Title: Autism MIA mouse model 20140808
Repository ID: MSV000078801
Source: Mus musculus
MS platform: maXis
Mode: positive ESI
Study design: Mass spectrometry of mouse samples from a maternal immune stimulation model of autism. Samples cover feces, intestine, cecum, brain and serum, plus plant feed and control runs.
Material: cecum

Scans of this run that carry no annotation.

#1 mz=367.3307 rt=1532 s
(109.062, 9) / (109.101, 8) / (119.085, 7) / (120.018, 10) / (123.046, 8) / (133.109, 8) / (137.103, 9) / (141.040, 7) / (158.996, 9) / (207.127, 9) / (215.883, 8) / (221.085, 8) / (222.098, 8) / (225.128, 9) / (227.077, 8) / (281.042, 7) / (282.170, 8) / (283.220, 7) / (295.170, 8) / (304.282, 8) / (304.729, 8) / (307.139, 8) / (317.056, 8) / (318.176, 8) / (325.219, 8) / (328.148, 8) / (332.678, 8) / (334.202, 8) / (347.113, 8) / (350.105, 9) / (350.306, 18) / (352.311, 7) / (353.144, 8) / (356.300, 8) / (365.267, 71) / (367.331, 100)

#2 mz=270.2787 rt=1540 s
(126.964, 36) / (129.980, 39) / (160.889, 38) / (164.124, 41) / (166.124, 36) / (170.128, 45) / (171.079, 45) / (180.012, 42) / (181.105, 38) / (187.051, 41) / (192.072, 37) / (198.070, 39) / (198.107, 51) / (198.936, 57) / (205.157, 39) / (212.237, 100) / (213.078, 40) / (215.094, 34) / (219.126, 47) / (225.130, 34) / (226.277, 34) / (228.027, 34) / (230.149, 34) / (231.131, 38) / (232.114, 35) / (239.032, 47) / (240.131, 34) / (241.069, 38) / (241.121, 39) / (248.128, 39) / (251.137, 34) / (252.194, 40) / (255.082, 40) / (259.080, 39) / (260.139, 42) / (270.281, 52)

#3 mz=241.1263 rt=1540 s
(103.849, 37) / (107.077, 31) / (122.950, 47) / (123.041, 65) / (133.091, 40) / (134.949, 36) / (142.024, 39) / (142.048, 42) / (143.049, 51) / (147.010, 35) / (156.994, 50) / (157.101, 46) / (158.968, 33) / (169.033, 34) / (180.028, 42) / (181.009, 33) / (193.023, 38) / (193.087, 46) / (196.097, 40) / (197.106, 37) / (210.090, 32) / (211.094, 53) / (211.119, 43) / (212.933, 32) / (213.093, 40) / (214.110, 33) / (216.110, 42) / (218.182, 35) / (220.001, 32) / (221.132, 33) / (223.109, 32) / (224.081, 35) / (230.080, 35) / (230.105, 38) / (232.120, 100) / (239.260, 35)

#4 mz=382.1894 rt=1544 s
(171.178, 62) / (196.242, 56) / (197.142, 61) / (199.093, 57) / (203.052, 61) / (205.029, 66) / (205.117, 91) / (207.135, 92) / (217.029, 56) / (223.035, 61) / (224.126, 56) / (238.262, 60) / (251.018, 69) / (253.035, 68) / (263.069, 77) / (270.103, 63) / (295.189, 61) / (300.109, 63) / (304.014, 59) / (318.129, 64) / (321.143, 59) / (321.817, 62) / (324.158, 72) / (334.220, 63) / (338.095, 62) / (346.246, 62) / (348.165, 70) / (351.203, 64) / (354.860, 59) / (355.089, 60) / (363.191, 68) / (366.232, 60) / (367.154, 62) / (376.749, 60) / (379.234, 66) / (380.230, 100)

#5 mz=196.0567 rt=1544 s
(77.948, 29) / (100.993, 44) / (107.050, 45) / (120.952, 55) / (125.063, 42) / (131.046, 38) / (134.944, 26) / (138.959, 94) / (144.026, 69) / (150.971, 44) / (155.029, 57) / (156.083, 72) / (156.961, 42) / (156.970, 64) / (158.933, 30) / (159.084, 42) / (163.033, 64) / (163.961, 58) / (164.050, 49) / (167.032, 63) / (169.039, 52) / (170.186, 28) / (170.801, 28) / (172.953, 74) / (173.051, 62) / (174.972, 64) / (175.967, 30) / (178.048, 100) / (179.986, 52) / (180.100, 52) / (181.119, 69) / (187.016, 45) / (187.056, 38) / (192.058, 36) / (194.119, 33)

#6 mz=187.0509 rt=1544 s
(56.973, 75) / (58.088, 75) / (100.929, 61) / (105.068, 57) / (116.968, 75) / (117.064, 60) / (124.987, 61) / (125.992, 69) / (126.032, 56) / (126.971, 44) / (127.090, 45) / (133.992, 75) / (134.939, 63) / (135.039, 65) / (140.962, 63) / (145.097, 100) / (146.081, 39) / (146.105, 48) / (147.046, 61) / (147.078, 49) / (148.039, 69) / (154.973, 87) / (159.119, 60) / (163.115, 49) / (164.120, 43) / (165.060, 65) / (166.954, 59) / (169.044, 56) / (171.108, 61) / (173.041, 60) / (173.096, 47) / (175.003, 53) / (178.046, 79) / (182.048, 64) / (184.967, 64) / (185.152, 57)

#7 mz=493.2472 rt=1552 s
(95.093, 39) / (111.085, 42) / (135.119, 62) / (173.127, 42) / (266.290, 44) / (302.244, 37) / (351.068, 37) / (359.158, 40) / (393.210, 61) / (400.317, 37) / (411.206, 56) / (411.236, 43) / (419.765, 38) / (421.121, 37) / (423.372, 37) / (429.237, 100) / (437.291, 47) / (438.240, 43) / (440.125, 37) / (442.260, 41) / (444.252, 38) / (446.266, 38) / (446.766, 43) / (446.782, 38) / (447.241, 71) / (447.299, 50) / (448.247, 39) / (459.275, 45) / (460.479, 37) / (462.307, 37) / (465.247, 59) / (474.268, 49) / (474.322, 45) / (475.272, 42) / (480.305, 38) / (491.313, 48)

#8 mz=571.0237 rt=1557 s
(109.101, 49) / (131.084, 50) / (137.061, 52) / (149.130, 95) / (188.067, 54) / (189.165, 58) / (199.152, 48) / (205.148, 64) / (213.171, 49) / (220.970, 50) / (232.184, 50) / (255.207, 55) / (263.126, 50) / (263.162, 51) / (302.055, 58) / (303.110, 55) / (325.154, 61) / (343.154, 48) / (355.270, 100) / (365.244, 48) / (372.676, 49) / (386.220, 54) / (405.122, 48) / (437.290, 62) / (449.242, 53) / (453.242, 48) / (493.224, 59) / (511.986, 60) / (536.234, 54) / (554.291, 61) / (554.328, 70) / (562.797, 48) / (569.264, 54) / (569.314, 61) / (569.376, 62) / (571.030, 53)

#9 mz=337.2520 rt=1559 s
(121.102, 39) / (135.138, 33) / (145.025, 57) / (151.003, 30) / (175.163, 32) / (177.053, 37) / (185.041, 38) / (190.131, 31) / (191.111, 30) / (192.039, 32) / (206.009, 30) / (209.137, 30) / (209.158, 30) / (213.125, 31) / (214.139, 28) / (216.190, 34) / (249.119, 32) / (257.123, 32) / (266.121, 32) / (269.108, 100) / (271.114, 32) / (271.173, 29) / (276.090, 32) / (281.232, 29) / (285.107, 34) / (287.136, 37) / (291.141, 32) / (291.715, 38) / (305.138, 48) / (316.843, 29) / (317.197, 48) / (318.200, 31) / (320.662, 34) / (330.078, 35) / (335.235, 30) / (337.250, 49)

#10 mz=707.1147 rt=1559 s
(121.103, 50) / (159.116, 62) / (278.212, 59) / (300.128, 43) / (301.172, 49) / (301.291, 48) / (301.364, 43) / (309.250, 44) / (355.265, 88) / (356.185, 100) / (356.259, 73) / (373.277, 83) / (374.270, 56) / (401.257, 44) / (429.277, 48) / (431.285, 42) / (438.917, 60) / (499.226, 42) / (500.247, 45) / (505.680, 43) / (571.324, 45) / (595.358, 74) / (632.420, 84) / (632.905, 55) / (633.409, 67) / (651.387, 51) / (651.895, 45) / (660.393, 61) / (661.197, 46) / (684.495, 46) / (685.137, 75) / (686.410, 58) / (686.921, 83) / (704.404, 44) / (705.407, 48) / (707.112, 82)

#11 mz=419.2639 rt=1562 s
(109.105, 64) / (121.101, 57) / (171.103, 64) / (176.049, 68) / (178.131, 56) / (183.131, 60) / (187.149, 63) / (195.074, 60) / (201.158, 63) / (219.070, 58) / (245.078, 63) / (255.150, 66) / (263.081, 100) / (266.952, 60) / (268.149, 57) / (318.090, 63) / (331.191, 60) / (337.258, 56) / (344.166, 58) / (345.115, 68) / (368.153, 81) / (368.244, 56) / (371.211, 58) / (372.216, 58) / (378.181, 71) / (385.713, 62) / (386.678, 62) / (391.810, 67) / (401.094, 57) / (401.217, 60) / (401.270, 75) / (402.226, 58) / (402.756, 62) / (403.203, 60) / (403.283, 89) / (416.126, 79)

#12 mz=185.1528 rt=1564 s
(80.983, 6) / (97.101, 30) / (97.993, 46) / (98.956, 60) / (101.947, 31) / (117.070, 39) / (123.116, 40) / (124.972, 40) / (139.987, 32) / (144.146, 48) / (149.131, 100) / (153.100, 40) / (153.920, 6) / (156.203, 39) / (156.964, 36) / (163.074, 59) / (167.038, 31) / (167.146, 51) / (171.108, 30) / (181.055, 30)

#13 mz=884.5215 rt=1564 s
(79.092, 44) / (149.137, 37) / (191.087, 44) / (283.049, 40) / (339.197, 41) / (356.256, 40) / (397.221, 39) / (423.775, 39) / (426.099, 61) / (429.260, 53) / (430.709, 46) / (431.276, 48) / (432.329, 40) / (457.330, 53) / (464.274, 47) / (471.189, 47) / (473.326, 45) / (476.229, 41) / (476.348, 47) / (477.259, 40) / (486.754, 42) / (598.850, 40) / (609.450, 44) / (613.881, 39) / (616.629, 44) / (640.794, 45) / (657.859, 40) / (672.369, 40) / (679.313, 44) / (680.386, 40) / (680.857, 51) / (680.891, 44) / (682.858, 50) / (773.982, 38) / (882.451, 100) / (884.514, 80)

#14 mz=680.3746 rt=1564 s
(134.999, 13) / (154.934, 21) / (177.061, 14) / (190.173, 13) / (256.162, 15) / (285.114, 13) / (295.232, 13) / (299.105, 14) / (305.133, 13) / (338.257, 20) / (355.261, 15) / (374.992, 13) / (415.207, 14) / (429.217, 15) / (431.267, 14) / (451.074, 24) / (469.085, 20) / (470.219, 14) / (473.203, 15) / (476.230, 20) / (484.277, 15) / (540.254, 16) / (541.294, 13) / (543.981, 15) / (580.833, 13) / (589.332, 13) / (636.303, 13) / (644.270, 14) / (645.858, 16) / (668.238, 15) / (672.429, 13) / (675.790, 13) / (677.286, 15) / (677.396, 27) / (678.310, 20) / (680.380, 100)

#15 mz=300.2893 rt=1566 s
(107.053, 31) / (121.100, 31) / (149.101, 35) / (157.074, 34) / (158.926, 38) / (159.120, 33) / (165.181, 38) / (168.884, 32) / (177.111, 38) / (181.041, 36) / (202.073, 32) / (215.249, 43) / (216.099, 34) / (231.028, 33) / (234.097, 36) / (238.253, 58) / (239.107, 50) / (239.253, 46) / (240.129, 32) / (243.127, 37) / (250.125, 43) / (252.280, 35) / (255.118, 30) / (260.133, 35) / (261.021, 43) / (261.085, 30) / (275.153, 34) / (276.160, 32) / (279.830, 33) / (282.279, 100) / (282.317, 35) / (285.102, 40) / (287.927, 38) / (291.125, 37)

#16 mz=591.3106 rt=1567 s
(123.078, 69) / (128.110, 38) / (129.057, 48) / (136.122, 57) / (137.063, 39) / (159.054, 45) / (175.150, 47) / (183.028, 43) / (189.162, 46) / (251.113, 41) / (261.185, 38) / (294.107, 51) / (306.139, 39) / (318.666, 41) / (323.160, 44) / (337.080, 43) / (349.394, 46) / (351.363, 41) / (356.784, 50) / (367.169, 43) / (369.164, 43) / (413.262, 100) / (424.077, 38) / (455.734, 51) / (457.364, 71) / (461.291, 47) / (486.262, 50) / (510.790, 43) / (514.359, 52) / (518.806, 48) / (534.154, 41) / (546.091, 43) / (550.271, 39) / (559.668, 48) / (577.185, 42) / (589.356, 40)

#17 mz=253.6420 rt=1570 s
(76.102, 19) / (131.080, 20) / (131.903, 17) / (136.047, 25) / (136.938, 23) / (138.965, 19) / (144.887, 20) / (155.005, 20) / (157.104, 23) / (158.073, 17) / (161.140, 20) / (173.924, 21) / (176.068, 19) / (177.172, 18) / (187.038, 17) / (193.069, 25) / (197.104, 25) / (198.932, 33) / (208.047, 23) / (212.073, 30) / (215.124, 23) / (218.171, 21) / (223.116, 23) / (224.127, 23) / (228.996, 23) / (229.119, 19) / (231.068, 22) / (231.927, 23) / (233.107, 18) / (234.952, 100) / (235.099, 20) / (235.946, 38) / (241.125, 23) / (250.135, 20)

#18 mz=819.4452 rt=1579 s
(163.155, 15) / (173.141, 15) / (211.147, 15) / (217.200, 15) / (260.139, 15) / (267.135, 20) / (279.219, 15) / (283.217, 17) / (321.715, 15) / (342.207, 15) / (349.169, 15) / (357.297, 15) / (361.076, 25) / (362.340, 18) / (365.199, 18) / (375.312, 16) / (430.193, 17) / (432.163, 17) / (439.281, 16) / (449.033, 17) / (487.330, 15) / (487.360, 16) / (580.330, 15) / (583.260, 35) / (585.765, 17) / (636.819, 17) / (640.805, 16) / (648.357, 16) / (669.284, 16) / (708.202, 15) / (734.355, 17) / (778.210, 15) / (800.288, 20) / (807.983, 16) / (811.876, 18) / (819.448, 100)

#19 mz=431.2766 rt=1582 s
(121.101, 33) / (132.084, 26) / (144.072, 28) / (147.118, 31) / (151.104, 29) / (158.969, 26) / (242.102, 24) / (271.204, 28) / (288.012, 27) / (301.082, 24) / (311.111, 28) / (312.765, 27) / (315.298, 28) / (318.087, 25) / (320.158, 25) / (332.220, 24) / (334.225, 24) / (347.183, 25) / (362.205, 30) / (374.141, 25) / (385.831, 26) / (391.334, 29) / (395.299, 24) / (396.833, 26) / (397.320, 33) / (398.074, 24) / (399.225, 26) / (408.845, 24) / (409.243, 25) / (409.730, 25) / (410.225, 38) / (414.248, 24) / (420.690, 28) / (428.273, 31) / (429.255, 24) / (431.276, 100)

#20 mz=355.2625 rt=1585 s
(95.085, 37) / (106.032, 47) / (119.083, 62) / (145.064, 37) / (147.027, 36) / (159.115, 100) / (165.027, 42) / (175.153, 36) / (193.115, 37) / (197.137, 38) / (215.051, 38) / (217.193, 36) / (219.129, 63) / (235.153, 39) / (241.134, 37) / (242.033, 37) / (244.101, 35) / (247.143, 38) / (255.147, 37) / (255.216, 36) / (264.046, 39) / (264.175, 42) / (278.282, 37) / (285.278, 38) / (297.085, 39) / (316.110, 41) / (316.135, 37) / (333.653, 41) / (339.234, 56) / (340.230, 56) / (340.253, 36) / (341.236, 36) / (353.154, 37) / (353.220, 46) / (353.322, 42) / (355.263, 57)

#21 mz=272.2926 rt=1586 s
(108.993, 11) / (155.086, 10) / (159.126, 13) / (166.079, 10) / (170.074, 11) / (177.031, 11) / (193.057, 11) / (196.101, 13) / (205.088, 11) / (210.956, 11) / (212.129, 11) / (224.129, 11) / (225.999, 10) / (226.247, 10) / (230.140, 11) / (232.123, 14) / (235.135, 10) / (236.142, 10) / (242.064, 13) / (243.086, 10) / (244.151, 10) / (244.222, 10) / (252.956, 10) / (253.108, 10) / (255.178, 10) / (260.135, 12) / (261.145, 10) / (263.109, 13) / (263.145, 11) / (270.270, 15) / (272.294, 100)

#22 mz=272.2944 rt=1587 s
(105.068, 10) / (120.092, 7) / (126.050, 10) / (135.053, 8) / (143.043, 7) / (147.054, 8) / (153.019, 9) / (153.854, 7) / (156.942, 8) / (171.056, 10) / (173.052, 9) / (190.101, 9) / (198.186, 8) / (202.096, 9) / (205.115, 9) / (209.108, 9) / (225.157, 8) / (226.077, 8) / (226.116, 10) / (226.260, 8) / (227.128, 8) / (232.027, 8) / (232.123, 8) / (232.931, 15) / (233.114, 11) / (240.157, 9) / (242.176, 10) / (244.133, 8) / (246.094, 10) / (247.152, 7) / (254.135, 8) / (260.148, 7) / (263.146, 10) / (270.278, 8) / (272.293, 100)

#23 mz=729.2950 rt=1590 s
(117.071, 18) / (137.024, 15) / (164.045, 17) / (177.050, 16) / (177.071, 19) / (203.063, 16) / (211.144, 14) / (241.079, 17) / (269.881, 18) / (282.107, 15) / (344.211, 15) / (347.079, 16) / (402.896, 17) / (424.323, 14) / (450.297, 16) / (467.170, 14) / (479.120, 15) / (482.189, 15) / (483.277, 16) / (534.734, 15) / (551.308, 16) / (551.967, 15) / (585.211, 16) / (586.895, 16) / (592.322, 14) / (601.051, 17) / (621.333, 17) / (634.767, 14) / (637.220, 17) / (661.346, 14) / (675.887, 16) / (679.686, 16) / (686.364, 15) / (690.522, 15) / (696.361, 17) / (729.292, 100)

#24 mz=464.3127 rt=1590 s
(136.055, 40) / (137.047, 42) / (159.117, 45) / (175.103, 44) / (177.156, 45) / (185.014, 64) / (187.100, 37) / (193.132, 39) / (200.057, 44) / (202.200, 46) / (227.110, 62) / (229.134, 36) / (230.053, 36) / (243.070, 100) / (261.069, 44) / (271.209, 47) / (295.234, 37) / (303.112, 37) / (330.392, 44) / (348.076, 41) / (351.080, 39) / (372.128, 46) / (376.738, 61) / (381.118, 38) / (401.319, 52) / (402.804, 38) / (418.987, 41) / (420.205, 39) / (427.202, 59) / (427.287, 38) / (427.417, 39) / (427.479, 39) / (444.262, 55) / (446.335, 51) / (454.776, 42) / (455.256, 39)

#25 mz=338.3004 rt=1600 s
(109.097, 16) / (125.043, 17) / (130.844, 16) / (131.112, 18) / (140.069, 21) / (156.079, 18) / (163.089, 20) / (174.076, 17) / (175.114, 23) / (177.072, 17) / (183.032, 19) / (197.049, 21) / (197.079, 19) / (252.130, 21) / (253.068, 21) / (254.097, 21) / (259.170, 20) / (260.129, 20) / (270.143, 17) / (270.186, 17) / (272.137, 24) / (287.154, 18) / (288.127, 20) / (289.097, 17) / (291.098, 23) / (295.037, 18) / (299.325, 17) / (304.671, 21) / (306.174, 33) / (308.171, 17) / (308.668, 20) / (310.677, 17) / (318.153, 17) / (327.170, 21) / (329.187, 20) / (338.303, 100)

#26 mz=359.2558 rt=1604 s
(94.012, 56) / (97.064, 64) / (120.977, 58) / (121.101, 100) / (136.122, 56) / (149.128, 57) / (155.084, 66) / (161.031, 61) / (179.038, 58) / (180.039, 58) / (195.027, 56) / (195.913, 68) / (199.054, 62) / (200.105, 65) / (213.166, 61) / (241.063, 57) / (272.114, 60) / (275.127, 75) / (277.049, 70) / (278.216, 60) / (292.137, 64) / (293.157, 76) / (302.097, 58) / (304.140, 75) / (310.133, 66) / (310.165, 61) / (310.816, 69) / (311.220, 68) / (312.097, 56) / (325.051, 57) / (326.163, 57) / (328.141, 57) / (346.121, 68) / (346.220, 84) / (357.154, 61) / (357.684, 64)

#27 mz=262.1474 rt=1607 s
(119.053, 70) / (121.042, 86) / (132.067, 75) / (136.069, 92) / (146.031, 91) / (153.947, 83) / (155.086, 77) / (157.059, 84) / (159.061, 70) / (168.065, 83) / (169.103, 70) / (171.980, 88) / (173.092, 89) / (177.068, 88) / (177.095, 70) / (181.105, 72) / (183.083, 95) / (185.122, 77) / (186.068, 73) / (197.092, 67) / (202.121, 100) / (212.113, 69) / (213.102, 83) / (214.107, 80) / (223.041, 72) / (223.127, 78) / (225.070, 72) / (226.023, 97) / (226.137, 80) / (229.149, 92) / (231.122, 66) / (245.121, 70) / (247.097, 75) / (255.938, 72) / (259.049, 81) / (262.146, 91)

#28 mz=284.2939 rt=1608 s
(134.049, 41) / (142.060, 40) / (147.059, 38) / (154.105, 38) / (155.032, 43) / (155.074, 68) / (163.798, 37) / (164.094, 36) / (168.081, 35) / (179.091, 35) / (183.097, 35) / (189.097, 46) / (191.035, 36) / (196.110, 40) / (205.104, 54) / (213.021, 40) / (218.145, 41) / (221.059, 39) / (223.112, 59) / (224.126, 37) / (228.070, 38) / (228.106, 42) / (232.123, 100) / (233.131, 38) / (238.259, 39) / (240.271, 76) / (241.020, 36) / (241.060, 36) / (241.130, 59) / (243.062, 37) / (243.133, 37) / (244.138, 37) / (262.150, 68) / (273.158, 36) / (274.132, 40) / (284.296, 69)

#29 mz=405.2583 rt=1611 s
(131.084, 32) / (144.086, 31) / (151.038, 36) / (175.130, 34) / (183.123, 30) / (187.149, 47) / (188.064, 31) / (231.179, 29) / (245.112, 30) / (255.907, 30) / (277.168, 29) / (284.161, 38) / (295.221, 29) / (306.133, 36) / (308.168, 41) / (311.016, 31) / (319.141, 32) / (320.151, 29) / (322.775, 33) / (338.118, 29) / (346.169, 31) / (353.252, 36) / (354.097, 33) / (358.143, 33) / (365.385, 31) / (369.108, 29) / (371.066, 35) / (371.262, 40) / (387.183, 39) / (387.252, 54) / (389.266, 47) / (391.181, 32) / (391.244, 30) / (403.237, 30) / (403.308, 35) / (405.256, 100)

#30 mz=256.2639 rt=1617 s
(98.975, 17) / (113.045, 17) / (131.085, 16) / (135.120, 20) / (136.139, 25) / (141.002, 16) / (142.020, 18) / (143.059, 19) / (144.015, 17) / (147.119, 19) / (153.016, 16) / (154.943, 19) / (155.030, 17) / (160.996, 19) / (161.097, 18) / (170.077, 19) / (173.046, 16) / (173.065, 20) / (176.086, 18) / (176.942, 38) / (185.055, 19) / (190.963, 17) / (195.102, 20) / (196.083, 16) / (203.140, 17) / (210.088, 17) / (213.128, 18) / (216.932, 17) / (220.025, 18) / (223.111, 21) / (226.125, 21) / (234.934, 31) / (235.960, 16) / (236.953, 30) / (245.143, 17) / (256.266, 100)

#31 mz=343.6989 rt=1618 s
(99.007, 58) / (144.093, 57) / (158.996, 100) / (173.138, 56) / (205.154, 64) / (207.018, 59) / (208.119, 56) / (213.131, 77) / (222.110, 56) / (223.103, 56) / (227.146, 65) / (230.222, 74) / (232.119, 70) / (232.867, 69) / (236.085, 59) / (237.113, 69) / (242.148, 60) / (253.106, 59) / (253.143, 59) / (258.137, 57) / (263.133, 70) / (277.217, 58) / (281.139, 77) / (282.311, 58) / (296.139, 66) / (302.194, 67) / (305.820, 65) / (310.781, 62) / (323.157, 62) / (323.185, 57) / (328.181, 56) / (335.195, 62) / (335.650, 56) / (335.774, 56) / (336.748, 67) / (341.053, 70)

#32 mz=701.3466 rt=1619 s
(117.072, 28) / (143.000, 24) / (153.036, 29) / (184.084, 25) / (185.133, 31) / (223.171, 24) / (243.136, 24) / (256.075, 30) / (267.144, 26) / (271.104, 24) / (279.218, 24) / (313.120, 26) / (357.285, 27) / (424.049, 24) / (426.698, 28) / (443.237, 27) / (447.217, 32) / (490.207, 27) / (525.320, 68) / (529.295, 31) / (560.450, 24) / (574.833, 26) / (578.304, 24) / (596.776, 28) / (615.547, 30) / (638.309, 29) / (639.143, 28) / (643.418, 27) / (655.880, 24) / (662.420, 32) / (662.911, 29) / (673.634, 28) / (682.264, 28) / (683.850, 25) / (693.320, 29) / (701.351, 100)

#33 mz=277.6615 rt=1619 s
(122.105, 59) / (130.080, 54) / (135.117, 75) / (154.936, 52) / (159.122, 71) / (161.135, 49) / (163.076, 54) / (165.099, 55) / (169.096, 63) / (184.104, 56) / (198.085, 56) / (200.064, 61) / (200.150, 52) / (201.116, 55) / (203.126, 51) / (213.052, 66) / (213.168, 68) / (225.160, 49) / (228.974, 52) / (234.117, 53) / (234.952, 100) / (236.094, 64) / (236.947, 54) / (245.137, 92) / (248.125, 86) / (253.153, 52) / (255.903, 51) / (257.152, 72) / (258.157, 51) / (260.142, 64) / (262.056, 49) / (263.091, 51) / (264.163, 62) / (266.147, 60) / (273.168, 56) / (275.113, 62)

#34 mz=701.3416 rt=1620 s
(127.084, 61) / (175.145, 69) / (177.053, 73) / (184.069, 88) / (215.139, 65) / (216.131, 68) / (234.962, 66) / (252.069, 62) / (259.075, 84) / (263.252, 69) / (276.127, 66) / (394.207, 71) / (421.412, 74) / (424.717, 62) / (428.981, 60) / (429.303, 62) / (441.354, 74) / (481.313, 66) / (496.777, 77) / (501.775, 70) / (509.604, 64) / (525.326, 75) / (565.867, 64) / (579.816, 100) / (587.613, 61) / (589.017, 79) / (609.852, 69) / (629.034, 74) / (644.947, 62) / (656.278, 62) / (691.819, 70) / (694.405, 62) / (695.023, 69) / (695.820, 69) / (698.640, 62) / (699.432, 87)

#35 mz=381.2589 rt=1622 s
(91.884, 31) / (107.085, 29) / (110.972, 28) / (139.115, 29) / (157.102, 29) / (158.995, 43) / (179.080, 29) / (181.100, 28) / (189.167, 28) / (191.172, 27) / (210.117, 31) / (217.197, 27) / (226.918, 27) / (264.140, 28) / (269.043, 26) / (280.286, 30) / (281.229, 26) / (284.114, 28) / (292.092, 26) / (297.939, 39) / (309.143, 29) / (323.786, 28) / (332.193, 27) / (332.260, 28) / (333.149, 29) / (340.124, 28) / (342.067, 26) / (346.209, 29) / (352.705, 56) / (360.670, 42) / (362.176, 33) / (369.650, 31) / (372.205, 27) / (379.192, 28) / (379.253, 45) / (381.259, 100)

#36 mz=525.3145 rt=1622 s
(132.054, 68) / (133.098, 51) / (187.150, 88) / (189.077, 50) / (189.126, 54) / (233.158, 50) / (238.112, 51) / (252.268, 54) / (253.137, 49) / (291.121, 49) / (321.204, 50) / (339.259, 51) / (345.111, 50) / (356.203, 50) / (367.276, 55) / (387.203, 50) / (388.252, 62) / (396.290, 62) / (407.210, 52) / (427.742, 53) / (431.271, 100) / (443.098, 52) / (447.785, 55) / (456.359, 53) / (468.253, 51) / (481.170, 50) / (488.198, 52) / (495.299, 60) / (499.097, 50) / (503.331, 52) / (507.284, 51) / (509.174, 51) / (515.249, 57) / (522.332, 58) / (523.797, 50) / (525.317, 91)

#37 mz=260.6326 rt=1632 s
(107.088, 61) / (141.038, 95) / (145.028, 96) / (152.078, 62) / (154.951, 80) / (158.070, 76) / (160.071, 65) / (161.016, 78) / (161.099, 88) / (163.066, 74) / (175.946, 64) / (181.055, 62) / (185.104, 69) / (190.104, 69) / (199.085, 61) / (199.139, 64) / (200.119, 80) / (202.079, 64) / (205.129, 88) / (211.141, 78) / (212.934, 64) / (218.130, 61) / (231.112, 85) / (236.131, 74) / (237.061, 62) / (238.975, 66) / (240.132, 100) / (242.139, 64) / (244.133, 72) / (247.140, 65) / (248.019, 62) / (249.044, 65) / (249.124, 77) / (249.154, 82) / (251.094, 61) / (252.979, 69)

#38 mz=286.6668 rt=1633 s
(115.013, 61) / (133.107, 58) / (152.083, 48) / (179.086, 47) / (180.085, 57) / (198.914, 51) / (204.088, 48) / (211.144, 47) / (218.133, 52) / (223.148, 57) / (224.117, 58) / (225.128, 50) / (227.143, 46) / (230.977, 50) / (232.130, 100) / (239.181, 61) / (240.300, 46) / (241.125, 54) / (241.280, 45) / (243.136, 53) / (244.126, 59) / (244.941, 54) / (245.144, 83) / (250.134, 56) / (252.143, 54) / (253.090, 57) / (255.123, 48) / (255.144, 54) / (262.163, 64) / (263.143, 51) / (266.096, 52) / (267.164, 46) / (268.140, 50) / (271.207, 47) / (278.137, 53) / (278.920, 53)

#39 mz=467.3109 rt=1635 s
(81.081, 61) / (121.101, 57) / (136.050, 62) / (141.076, 60) / (156.081, 93) / (157.106, 66) / (173.143, 70) / (191.142, 100) / (192.185, 60) / (203.148, 58) / (205.057, 62) / (205.126, 64) / (208.012, 65) / (223.127, 69) / (237.158, 62) / (259.219, 60) / (286.138, 61) / (287.074, 61) / (299.198, 83) / (299.259, 62) / (351.169, 60) / (357.198, 88) / (367.009, 61) / (398.704, 64) / (401.651, 69) / (410.277, 58) / (425.175, 84) / (432.898, 81) / (437.706, 67) / (442.779, 60) / (449.082, 60) / (450.275, 80) / (458.481, 67) / (459.277, 60) / (465.254, 95) / (465.268, 92)

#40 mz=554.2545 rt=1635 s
(107.085, 56) / (113.017, 53) / (133.105, 67) / (141.064, 78) / (172.103, 51) / (173.004, 53) / (177.053, 49) / (193.801, 49) / (202.122, 49) / (232.145, 50) / (242.129, 51) / (270.082, 50) / (277.185, 51) / (300.119, 52) / (300.150, 52) / (331.705, 54) / (362.002, 51) / (365.198, 58) / (370.171, 58) / (379.203, 71) / (397.174, 51) / (399.161, 50) / (402.130, 51) / (431.149, 57) / (439.312, 89) / (454.288, 65) / (475.288, 53) / (475.319, 50) / (495.279, 51) / (510.309, 79) / (511.299, 100) / (512.306, 92) / (512.377, 56) / (533.838, 56) / (538.732, 56) / (543.710, 55)
